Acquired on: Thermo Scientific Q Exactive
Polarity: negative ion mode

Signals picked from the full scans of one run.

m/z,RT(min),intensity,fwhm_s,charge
406.168,3.65,7.5e4,25,-
87.003,3.65,4.0e4,11,-
311.912,3.66,5.6e4,32,-
312.909,3.67,2.3e5,38,1
255.102,3.67,1.5e5,12,-
329.153,3.68,6.9e4,13,-
181.018,3.69,9.8e4,31,-
152.884,3.69,7.3e4,14,-
158.124,3.70,4.2e5,8,-
249.052,3.70,3.5e5,19,1
258.921,3.70,2.1e5,39,-
331.919,3.70,7.7e4,26,-
255.105,3.70,6.8e4,10,-
118.030,3.73,1.6e5,32,-
150.887,3.74,6.7e4,15,-
329.923,3.75,7.7e4,26,-
183.066,3.76,1.1e5,33,-
257.925,3.76,5.6e4,25,-
90.035,3.76,4.8e4,20,-
228.205,3.77,1.8e5,28,-
225.186,3.77,1.1e5,31,-
257.240,3.77,8.8e4,19,-
341.270,3.78,4.5e4,24,-
158.126,3.79,2.1e5,4,-
196.025,3.81,4.7e4,42,-
133.077,3.81,3.8e4,23,-
330.919,3.82,2.9e5,27,-
332.916,3.82,1.2e5,29,-
276.932,3.82,9.7e4,41,-
213.186,3.83,1.8e5,27,-
181.077,3.83,8.2e4,14,-
158.125,3.84,3.2e5,6,-
81.046,3.86,1.6e5,52,-
239.060,3.87,1.2e5,34,-
145.087,3.87,7.3e4,15,-
105.046,3.87,4.2e4,53,-
163.113,3.87,3.7e4,29,-
191.108,3.88,9.7e4,47,-
397.352,3.88,4.8e4,20,-
459.327,3.88,4.0e4,39,-
